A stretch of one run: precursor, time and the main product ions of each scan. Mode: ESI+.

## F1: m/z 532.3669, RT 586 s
129.996:65 | 166.089:76 | 221.141:57 | 226.950:65 | 232.126:65 | 337.146:57 | 341.354:57 | 366.119:69 | 451.859:61 | 474.469:68 | 521.365:80 | 522.878:59 | 529.308:61 | 529.395:77 | 529.817:66 | 529.870:100 | 530.303:57 | 530.367:96

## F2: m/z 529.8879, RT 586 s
163.077:25 | 173.010:23 | 226.967:23 | 254.144:28 | 255.160:26 | 276.170:37 | 298.169:33 | 325.071:27 | 352.846:30 | 394.940:32 | 395.090:29 | 419.382:27 | 422.333:24 | 465.217:26 | 477.843:51 | 521.370:44 | 522.368:24 | 527.388:100

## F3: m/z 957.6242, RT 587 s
146.055:7 | 217.106:10 | 226.953:7 | 264.265:7 | 309.088:7 | 371.170:7 | 397.293:7 | 437.043:7 | 510.598:7 | 659.356:15 | 660.366:7 | 661.377:7 | 719.858:9 | 866.348:7 | 888.586:7 | 913.507:7 | 954.580:15 | 957.612:100

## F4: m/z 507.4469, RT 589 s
100.047:80 | 171.064:87 | 177.051:91 | 188.101:76 | 195.097:96 | 210.120:91 | 212.023:82 | 238.902:76 | 288.951:82 | 298.906:84 | 303.267:87 | 326.289:98 | 353.247:85 | 378.014:91 | 437.253:100 | 439.225:78 | 459.207:89 | 463.241:95

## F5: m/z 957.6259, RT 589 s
112.072:51 | 158.960:100 | 226.949:64 | 243.942:53 | 288.910:48 | 313.283:53 | 362.933:51 | 507.431:79 | 527.201:58 | 549.286:54 | 564.434:49 | 659.367:99 | 660.356:82 | 662.398:51 | 887.828:48 | 954.583:49 | 955.490:58 | 955.590:64

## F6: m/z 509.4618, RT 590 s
141.062:11 | 188.101:15 | 227.199:12 | 232.123:11 | 375.299:13 | 381.212:13 | 419.232:12 | 441.303:12 | 470.344:13 | 477.283:13 | 492.580:16 | 498.587:12 | 506.321:13 | 507.209:12 | 507.323:54 | 507.441:100 | 507.798:16 | 507.876:18

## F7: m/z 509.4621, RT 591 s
97.101:22 | 188.098:18 | 197.067:17 | 226.966:17 | 279.238:18 | 329.232:17 | 367.049:17 | 372.175:19 | 373.704:18 | 439.751:17 | 469.334:18 | 475.302:18 | 478.775:19 | 499.332:20 | 507.250:20 | 507.327:100 | 507.437:33 | 507.882:22

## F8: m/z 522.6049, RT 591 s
142.936:35 | 157.085:31 | 240.134:27 | 252.880:31 | 270.320:49 | 273.762:30 | 331.226:87 | 332.243:41 | 371.170:33 | 411.183:100 | 412.196:31 | 458.861:27 | 485.297:43 | 485.793:32 | 489.348:48 | 511.533:30 | 520.330:34 | 520.572:50

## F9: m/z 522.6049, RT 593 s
123.955:59 | 142.942:62 | 185.135:74 | 195.058:62 | 249.933:59 | 270.316:91 | 271.322:61 | 272.118:73 | 355.727:63 | 388.844:65 | 396.832:65 | 454.222:58 | 485.792:62 | 487.259:66 | 488.327:100 | 489.342:86 | 499.013:57 | 519.276:92

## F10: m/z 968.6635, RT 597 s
257.066:45 | 313.276:100 | 314.278:47 | 337.273:35 | 347.096:64 | 359.094:44 | 363.092:80 | 364.094:31 | 463.145:55 | 535.161:53 | 547.238:42 | 619.258:43 | 659.363:67 | 731.386:85 | 759.413:35 | 773.432:39 | 801.459:57 | 955.601:40

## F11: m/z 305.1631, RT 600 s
123.084:53 | 146.132:44 | 212.240:43 | 227.991:50 | 257.177:44 | 259.089:47 | 261.130:60 | 281.120:55 | 285.155:45 | 303.103:100 | 303.134:33 | 303.177:50 | 303.257:49

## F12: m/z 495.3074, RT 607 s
113.056:26 | 156.137:34 | 156.951:32 | 158.967:38 | 181.056:25 | 224.144:27 | 226.952:100 | 227.953:29 | 282.193:31 | 362.926:52 | 395.249:36 | 437.239:29 | 447.809:36 | 455.106:26 | 463.279:37 | 478.422:29 | 493.362:28 | 493.416:26

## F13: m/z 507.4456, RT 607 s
155.069:65 | 194.126:55 | 226.112:62 | 237.110:58 | 249.070:61 | 291.107:59 | 304.975:66 | 345.149:59 | 371.169:100 | 372.184:61 | 384.121:58 | 425.839:58 | 437.246:92 | 470.781:68 | 471.126:61 | 473.375:64 | 474.388:72 | 505.271:61

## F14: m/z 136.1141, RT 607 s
104.067:6 | 104.956:6 | 106.062:14 | 107.081:9 | 115.962:6 | 120.080:6 | 121.090:24 | 122.091:8 | 134.071:6 | 134.094:5 | 136.113:100

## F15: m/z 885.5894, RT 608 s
158.969:5 | 175.129:5 | 209.041:5 | 226.953:16 | 265.956:7 | 285.068:6 | 362.925:7 | 413.264:29 | 414.270:12 | 484.291:5 | 495.297:100 | 495.371:5 | 495.571:7 | 496.306:36 | 497.301:7 | 516.348:5 | 537.338:5 | 773.176:5

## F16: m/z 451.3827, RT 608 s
133.105:11 | 195.106:14 | 199.112:14 | 207.218:13 | 209.098:16 | 226.953:12 | 245.107:13 | 262.247:13 | 264.181:14 | 265.970:11 | 275.160:11 | 282.955:10 | 301.147:10 | 351.272:12 | 413.266:100 | 413.338:10 | 414.272:17 | 419.253:12

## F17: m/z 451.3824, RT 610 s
173.078:7 | 184.892:7 | 188.104:8 | 230.148:9 | 350.024:9 | 371.159:8 | 382.925:7 | 385.171:9 | 387.240:7 | 394.293:8 | 413.264:35 | 419.750:7 | 448.493:7 | 449.202:7 | 451.376:100

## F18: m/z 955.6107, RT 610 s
155.109:62 | 230.055:56 | 264.961:48 | 297.058:55 | 301.095:53 | 497.308:52 | 510.869:68 | 609.504:56 | 610.561:51 | 659.369:78 | 660.358:87 | 700.378:54 | 783.552:100 | 793.548:55 | 799.666:60 | 817.877:49 | 937.868:49 | 953.657:57

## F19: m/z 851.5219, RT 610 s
185.045:12 | 259.080:9 | 301.087:19 | 315.110:10 | 373.111:15 | 425.358:27 | 427.272:13 | 527.283:40 | 528.289:15 | 537.301:9 | 549.260:10 | 569.331:31 | 783.523:100 | 784.523:35 | 785.526:11 | 805.505:27 | 806.505:21 | 851.530:11

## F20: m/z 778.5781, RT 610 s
185.044:30 | 301.091:72 | 309.241:42 | 313.273:75 | 314.277:31 | 373.111:92 | 377.267:29 | 385.183:52 | 423.275:23 | 443.180:21 | 467.372:57 | 471.216:27 | 497.308:59 | 547.469:35 | 569.328:100 | 597.359:33 | 639.417:25 | 765.510:29

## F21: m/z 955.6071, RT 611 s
161.018:6 | 216.922:6 | 226.947:11 | 362.933:5 | 423.275:6 | 497.318:6 | 522.594:11 | 524.597:7 | 596.905:6 | 659.358:29 | 660.372:7 | 783.519:16 | 783.557:11 | 813.223:6 | 823.629:6 | 864.792:7 | 907.499:6 | 955.596:100

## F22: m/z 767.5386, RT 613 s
107.083:16 | 158.964:28 | 226.952:45 | 243.082:17 | 243.207:17 | 313.273:22 | 362.930:21 | 363.266:18 | 416.300:16 | 430.915:27 | 497.307:100 | 497.421:15 | 498.310:38 | 511.288:44 | 512.287:32 | 566.890:19 | 765.490:17 | 765.542:40

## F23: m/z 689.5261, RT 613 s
169.122:61 | 186.889:68 | 200.955:64 | 235.153:64 | 299.134:68 | 328.248:72 | 333.228:72 | 352.332:64 | 420.889:58 | 427.310:58 | 463.311:65 | 469.849:65 | 484.357:100 | 543.431:67 | 546.539:61 | 563.417:81 | 630.922:58 | 686.950:79

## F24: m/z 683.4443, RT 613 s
122.106:58 | 162.025:75 | 225.254:69 | 226.946:94 | 282.233:58 | 305.163:79 | 320.860:65 | 419.335:66 | 460.988:60 | 538.401:66 | 567.020:79 | 613.335:84 | 613.396:66 | 614.357:100 | 616.457:91 | 616.545:69 | 651.419:73 | 667.516:61

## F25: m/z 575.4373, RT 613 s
137.062:50 | 158.961:100 | 192.129:77 | 196.211:62 | 222.022:62 | 274.257:57 | 280.274:51 | 371.156:49 | 374.895:61 | 381.765:59 | 439.156:53 | 470.302:49 | 538.802:52 | 558.477:66 | 561.456:50 | 573.399:78 | 573.437:90 | 573.473:54

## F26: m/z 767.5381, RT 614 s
127.037:2 | 226.950:3 | 239.241:1 | 243.082:1 | 313.275:4 | 314.278:1 | 362.930:2 | 430.918:2 | 497.309:12 | 498.309:4 | 498.901:1 | 499.310:2 | 511.288:5 | 512.287:1 | 566.889:3 | 591.499:3 | 634.869:2 | 767.527:100

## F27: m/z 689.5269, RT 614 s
129.994:11 | 131.090:11 | 140.143:13 | 175.082:10 | 207.181:10 | 226.949:25 | 263.241:11 | 271.086:10 | 277.970:12 | 298.972:9 | 352.904:10 | 546.619:11 | 553.779:9 | 554.884:11 | 566.921:10 | 624.074:10 | 682.561:10 | 689.521:100

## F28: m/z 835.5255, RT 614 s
226.951:52 | 288.918:13 | 306.914:10 | 315.194:14 | 413.192:10 | 430.924:12 | 497.309:29 | 511.290:12 | 512.278:11 | 566.891:17 | 701.400:11 | 702.865:11 | 767.527:100 | 768.528:35 | 769.531:16 | 770.543:14 | 789.507:13 | 790.522:13

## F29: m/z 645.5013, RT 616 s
111.113:65 | 171.061:71 | 181.083:59 | 184.889:71 | 216.922:72 | 226.959:66 | 235.135:63 | 310.915:59 | 314.278:76 | 332.335:74 | 405.130:57 | 555.287:62 | 581.521:62 | 613.348:68 | 625.392:100 | 629.284:74 | 641.594:68 | 642.505:69

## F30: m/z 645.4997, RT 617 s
168.071:7 | 179.072:7 | 194.123:6 | 226.950:13 | 261.128:7 | 263.128:7 | 265.182:7 | 351.175:8 | 362.920:12 | 481.258:7 | 491.293:7 | 555.311:7 | 575.295:7 | 641.387:8 | 642.935:7 | 643.377:12 | 643.565:8 | 645.492:100

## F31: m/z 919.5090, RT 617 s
129.985:16 | 226.951:21 | 243.943:14 | 425.172:15 | 497.312:21 | 527.277:30 | 611.383:14 | 653.397:15 | 653.436:14 | 681.423:60 | 682.418:54 | 767.515:20 | 783.522:100 | 784.532:20 | 786.509:18 | 789.988:19 | 839.560:14 | 873.494:14

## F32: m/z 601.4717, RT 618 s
173.079:6 | 226.954:7 | 243.946:6 | 270.949:7 | 275.168:6 | 328.202:7 | 449.327:7 | 473.302:7 | 498.269:7 | 526.856:8 | 559.196:6 | 584.448:6 | 593.464:6 | 598.383:8 | 598.468:6 | 598.881:6 | 599.856:6 | 601.465:100

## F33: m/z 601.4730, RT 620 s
146.908:5 | 158.964:8 | 164.915:6 | 183.229:6 | 190.907:6 | 217.122:6 | 277.175:5 | 284.270:5 | 294.943:5 | 311.926:5 | 344.204:5 | 421.788:6 | 429.329:5 | 529.522:5 | 583.010:7 | 599.376:7 | 599.459:5 | 601.467:100

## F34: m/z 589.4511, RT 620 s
127.036:5 | 181.952:6 | 184.887:14 | 215.097:5 | 310.326:5 | 336.305:5 | 353.222:5 | 381.257:5 | 436.346:6 | 459.337:5 | 464.307:5 | 524.798:5 | 525.285:7 | 554.374:6 | 586.863:5 | 587.428:11 | 587.542:7 | 589.444:100

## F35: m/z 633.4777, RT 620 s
137.020:9 | 151.030:6 | 158.965:21 | 163.118:8 | 165.094:7 | 173.078:9 | 210.109:8 | 226.951:40 | 252.878:7 | 362.925:21 | 430.323:7 | 430.915:20 | 498.906:7 | 523.381:8 | 569.312:18 | 631.263:12 | 631.448:14 | 633.468:100

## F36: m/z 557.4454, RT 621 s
150.104:5 | 155.104:4 | 216.928:4 | 217.075:4 | 226.950:9 | 287.139:3 | 298.274:4 | 308.118:4 | 406.971:4 | 420.877:4 | 441.269:3 | 513.234:4 | 525.355:5 | 554.366:7 | 554.881:7 | 555.290:5 | 555.430:4 | 557.438:100

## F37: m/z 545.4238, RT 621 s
124.997:7 | 127.037:7 | 224.201:7 | 257.245:8 | 269.157:7 | 270.978:6 | 273.059:8 | 293.131:6 | 298.171:9 | 315.181:6 | 380.143:7 | 419.274:6 | 501.753:7 | 527.478:6 | 540.856:8 | 543.397:22 | 543.873:8 | 545.416:100

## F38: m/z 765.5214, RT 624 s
151.150:2 | 158.969:2 | 185.040:2 | 186.038:2 | 226.951:9 | 237.181:2 | 239.235:3 | 291.196:5 | 313.279:3 | 421.898:2 | 497.310:12 | 498.316:9 | 509.274:5 | 510.276:3 | 603.457:3 | 630.518:2 | 761.585:2 | 765.511:100

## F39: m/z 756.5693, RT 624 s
121.025:41 | 158.966:50 | 167.112:56 | 209.035:44 | 226.950:100 | 229.162:42 | 243.940:48 | 258.251:48 | 278.223:44 | 308.799:64 | 325.281:52 | 326.240:44 | 333.261:51 | 623.815:42 | 641.352:46 | 675.427:42 | 727.471:43 | 753.472:75

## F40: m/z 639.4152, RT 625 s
129.981:36 | 145.021:32 | 158.967:73 | 174.154:33 | 213.016:36 | 226.950:86 | 282.247:42 | 283.261:91 | 284.264:31 | 318.125:36 | 354.277:33 | 432.948:50 | 575.429:42 | 586.533:35 | 588.148:36 | 635.466:53 | 636.491:40 | 637.471:100

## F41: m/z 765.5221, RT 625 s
158.959:2 | 221.871:2 | 226.953:4 | 252.900:2 | 291.194:4 | 313.274:3 | 314.277:2 | 497.306:12 | 498.307:3 | 498.904:5 | 499.316:2 | 509.269:7 | 510.274:2 | 558.862:2 | 566.895:2 | 603.455:3 | 724.411:2 | 765.511:100

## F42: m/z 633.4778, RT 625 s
135.114:3 | 158.966:9 | 171.066:2 | 215.089:2 | 226.955:12 | 263.106:2 | 288.918:2 | 294.939:4 | 320.867:2 | 321.912:2 | 362.927:12 | 409.198:2 | 430.910:7 | 498.891:3 | 616.464:2 | 620.490:2 | 631.442:4 | 633.469:100

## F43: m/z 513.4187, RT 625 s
125.938:4 | 126.023:4 | 128.953:4 | 134.999:4 | 226.947:4 | 242.922:4 | 311.933:3 | 314.797:4 | 320.863:4 | 362.928:4 | 381.801:4 | 423.997:4 | 471.102:5 | 471.810:4 | 510.289:5 | 510.847:5 | 511.288:5 | 513.413:100

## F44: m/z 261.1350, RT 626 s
192.938:5 | 215.059:7 | 259.112:4 | 259.288:5 | 261.131:100

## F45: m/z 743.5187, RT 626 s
122.106:24 | 142.130:24 | 155.105:34 | 192.060:23 | 195.145:35 | 200.951:38 | 239.236:53 | 313.274:89 | 314.279:36 | 325.238:48 | 420.281:26 | 498.909:25 | 563.466:100 | 564.469:96 | 565.478:24 | 581.468:23 | 683.487:23 | 741.587:34

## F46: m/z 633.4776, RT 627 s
150.126:2 | 155.069:5 | 158.965:6 | 226.952:18 | 241.082:3 | 243.125:3 | 284.296:2 | 362.923:12 | 430.915:4 | 457.833:3 | 498.902:3 | 507.251:2 | 521.303:2 | 566.886:3 | 569.308:3 | 630.348:3 | 631.451:3 | 633.469:100

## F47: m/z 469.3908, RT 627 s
129.986:7 | 240.731:4 | 261.128:4 | 265.960:9 | 292.273:6 | 303.105:4 | 304.812:4 | 325.073:5 | 343.093:4 | 396.319:4 | 420.852:4 | 427.284:6 | 466.220:5 | 466.317:5 | 466.536:4 | 467.232:4 | 467.334:8 | 469.386:100

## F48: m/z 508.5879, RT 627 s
155.067:6 | 214.124:6 | 226.951:6 | 256.304:11 | 270.319:5 | 282.317:5 | 334.817:5 | 381.187:5 | 383.280:6 | 437.234:5 | 440.237:5 | 450.783:5 | 469.267:6 | 469.371:5 | 471.106:5 | 505.289:6 | 505.539:8 | 508.581:100

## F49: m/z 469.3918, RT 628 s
116.057:7 | 172.113:5 | 173.115:5 | 221.145:6 | 265.955:5 | 283.177:6 | 298.027:5 | 315.161:7 | 329.226:8 | 395.266:6 | 402.299:5 | 427.290:11 | 431.380:6 | 466.203:7 | 466.835:5 | 467.270:15 | 467.337:22 | 469.386:100

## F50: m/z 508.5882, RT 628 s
158.961:9 | 200.102:5 | 226.955:5 | 308.889:5 | 315.168:7 | 319.222:6 | 341.374:5 | 357.148:5 | 371.170:5 | 389.177:5 | 410.918:5 | 438.236:6 | 441.292:8 | 471.122:5 | 492.436:5 | 504.471:5 | 505.336:5 | 508.581:100

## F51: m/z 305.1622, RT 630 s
121.049:28 | 148.978:36 | 174.958:33 | 206.969:32 | 212.238:29 | 238.919:34 | 247.164:29 | 302.136:27 | 303.106:100 | 303.149:23

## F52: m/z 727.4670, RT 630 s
163.121:54 | 214.153:55 | 216.922:44 | 226.951:100 | 232.097:53 | 283.046:43 | 307.877:46 | 430.331:42 | 430.876:51 | 438.197:43 | 523.354:44 | 546.480:78 | 593.820:49 | 657.368:53 | 673.876:43 | 708.538:57 | 709.555:65 | 724.518:69

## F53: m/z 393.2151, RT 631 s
149.024:6 | 158.968:10 | 167.040:10 | 185.884:8 | 254.898:5 | 282.320:5 | 315.147:6 | 349.261:6 | 390.265:7 | 390.332:5 | 390.399:5 | 393.210:100

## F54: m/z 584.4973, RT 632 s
149.113:38 | 156.079:33 | 158.964:39 | 176.041:38 | 216.099:36 | 243.123:33 | 268.961:35 | 271.079:35 | 311.926:47 | 315.182:51 | 388.855:38 | 441.321:100 | 554.383:33 | 567.462:48 | 568.459:33 | 581.396:44 | 581.458:33 | 582.446:42

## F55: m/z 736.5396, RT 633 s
113.020:7 | 142.941:8 | 158.969:7 | 195.147:8 | 201.071:8 | 226.953:36 | 227.956:8 | 251.128:10 | 320.268:9 | 391.221:7 | 430.912:8 | 599.397:7 | 665.395:7 | 733.557:8 | 734.501:9 | 734.543:8 | 734.594:8 | 736.532:100

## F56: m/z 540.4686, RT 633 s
135.001:34 | 166.986:45 | 167.148:35 | 205.069:39 | 263.025:33 | 271.155:41 | 320.867:38 | 338.801:41 | 397.298:97 | 398.123:35 | 398.298:43 | 403.841:35 | 510.347:33 | 524.449:100 | 537.332:49 | 537.623:45 | 538.605:46 | 540.463:63

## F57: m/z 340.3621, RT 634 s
135.001:3 | 163.095:3 | 181.094:3 | 184.154:3 | 200.169:3 | 241.949:4 | 270.971:3 | 271.171:3 | 327.211:4 | 338.132:3 | 338.161:2 | 340.357:100

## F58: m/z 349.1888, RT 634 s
129.985:7 | 197.974:6 | 209.044:8 | 265.960:5 | 281.181:8 | 307.266:7 | 320.971:5 | 347.168:12 | 347.258:5 | 349.185:100

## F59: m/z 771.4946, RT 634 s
158.963:15 | 162.048:11 | 214.121:11 | 226.952:56 | 291.189:11 | 294.933:11 | 347.152:12 | 360.897:11 | 362.921:21 | 430.911:27 | 432.274:11 | 440.968:11 | 498.900:17 | 566.892:15 | 590.544:11 | 703.843:11 | 767.536:12 | 771.487:100

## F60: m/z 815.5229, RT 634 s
129.987:67 | 150.126:83 | 158.967:100 | 226.950:99 | 229.120:71 | 242.931:84 | 250.183:83 | 250.885:67 | 295.935:65 | 300.975:75 | 320.871:67 | 427.286:80 | 449.260:74 | 514.885:68 | 555.480:70 | 589.312:70 | 708.184:72 | 748.553:77

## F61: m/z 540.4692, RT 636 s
121.063:44 | 135.003:43 | 184.889:83 | 197.971:73 | 226.950:75 | 259.112:47 | 265.963:45 | 271.154:66 | 336.925:96 | 397.297:75 | 398.304:51 | 399.188:51 | 402.922:44 | 458.952:53 | 474.324:56 | 504.824:53 | 523.427:100 | 537.339:64

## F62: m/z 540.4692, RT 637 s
121.060:39 | 121.081:27 | 122.099:29 | 125.106:34 | 133.091:34 | 158.964:30 | 264.101:28 | 273.171:33 | 291.236:30 | 320.158:27 | 327.200:30 | 371.237:30 | 397.295:100 | 398.301:43 | 399.299:39 | 404.906:27 | 523.443:63 | 538.605:61

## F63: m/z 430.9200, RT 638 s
158.964:9 | 226.952:100 | 228.953:9 | 281.245:5 | 292.927:5 | 293.169:5 | 294.938:6 | 295.005:5 | 311.080:6 | 311.298:7 | 320.864:5 | 362.198:5 | 362.926:5 | 397.346:5 | 428.239:8 | 428.350:5 | 429.174:10 | 429.316:21

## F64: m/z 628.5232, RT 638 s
121.063:38 | 155.070:46 | 158.967:44 | 165.137:40 | 191.110:39 | 193.082:41 | 200.105:70 | 213.072:38 | 300.996:39 | 359.054:47 | 361.112:41 | 375.212:40 | 485.349:100 | 539.279:41 | 611.485:45 | 612.437:44 | 625.406:46 | 628.528:46

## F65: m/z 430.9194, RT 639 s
90.977:4 | 133.084:5 | 155.107:11 | 158.964:14 | 210.093:5 | 226.953:100 | 227.958:11 | 236.991:5 | 252.878:5 | 311.298:7 | 362.921:6 | 411.347:9 | 412.364:7 | 418.203:5 | 428.244:8 | 428.355:5 | 429.155:5 | 429.316:20

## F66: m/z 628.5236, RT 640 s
133.091:66 | 163.139:58 | 193.049:79 | 200.130:68 | 226.954:65 | 243.114:60 | 255.187:60 | 321.156:68 | 345.238:57 | 410.213:60 | 424.888:64 | 449.243:62 | 485.354:65 | 507.331:75 | 548.435:58 | 612.479:74 | 625.401:97 | 628.520:100

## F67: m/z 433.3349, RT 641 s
158.968:9 | 162.971:5 | 166.100:5 | 167.105:6 | 184.891:7 | 223.124:7 | 226.953:56 | 227.959:4 | 275.111:4 | 320.861:7 | 364.147:4 | 388.856:6 | 430.402:5 | 431.118:5 | 431.252:4 | 431.290:5 | 431.769:5 | 433.329:100

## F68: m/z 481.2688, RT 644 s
107.969:6 | 117.960:4 | 133.082:5 | 141.162:4 | 226.963:5 | 349.250:4 | 396.914:4 | 408.397:4 | 411.726:4 | 413.298:5 | 436.284:4 | 440.321:4 | 441.298:100 | 442.300:25 | 443.297:12 | 447.242:4 | 478.268:5 | 479.461:4

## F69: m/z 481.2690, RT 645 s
168.140:7 | 184.892:8 | 243.021:6 | 259.109:7 | 274.821:6 | 287.844:6 | 298.673:6 | 339.249:6 | 381.117:6 | 413.209:7 | 439.744:8 | 441.298:100 | 442.300:36 | 443.307:10 | 447.073:7 | 479.260:12 | 479.296:10 | 479.360:6

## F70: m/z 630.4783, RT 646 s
121.062:25 | 155.064:34 | 200.102:25 | 201.964:27 | 226.951:84 | 320.261:24 | 359.248:28 | 362.927:59 | 430.913:86 | 437.315:24 | 485.346:33 | 493.110:24 | 498.842:25 | 516.443:28 | 627.358:34 | 627.532:52 | 628.430:46 | 628.527:100

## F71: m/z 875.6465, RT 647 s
94.064:9 | 158.963:10 | 226.950:23 | 227.959:7 | 243.959:9 | 265.959:12 | 268.964:7 | 362.927:7 | 404.269:9 | 430.913:11 | 438.497:18 | 441.297:100 | 442.297:24 | 443.313:9 | 457.270:14 | 458.281:10 | 808.598:8 | 871.542:10

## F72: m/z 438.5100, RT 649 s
161.094:45 | 167.032:41 | 171.011:42 | 174.997:45 | 214.251:75 | 242.279:50 | 245.082:49 | 274.066:38 | 300.964:46 | 301.171:43 | 341.282:39 | 351.216:47 | 370.351:46 | 371.160:100 | 373.275:38 | 377.203:50 | 419.351:40 | 435.332:39

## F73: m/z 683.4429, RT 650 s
153.091:72 | 158.969:72 | 226.951:86 | 239.968:67 | 249.111:79 | 294.273:62 | 294.997:62 | 325.168:61 | 327.189:71 | 481.261:61 | 506.497:59 | 530.869:64 | 556.357:59 | 575.309:64 | 598.924:59 | 613.339:82 | 660.440:83 | 681.414:100

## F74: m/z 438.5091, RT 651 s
143.089:3 | 171.139:3 | 212.168:4 | 214.254:4 | 241.185:3 | 243.015:3 | 243.123:3 | 265.957:3 | 277.251:3 | 289.182:3 | 302.942:3 | 315.154:4 | 323.761:4 | 371.162:5 | 396.248:4 | 405.455:3 | 435.224:3 | 438.503:100

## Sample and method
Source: Cyanobacteria
MS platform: maXis
Preparation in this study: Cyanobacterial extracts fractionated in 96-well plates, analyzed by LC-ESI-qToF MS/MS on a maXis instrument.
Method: LC-ESI-qToF MS/MS, maXis
Dataset: Cyanobacteria
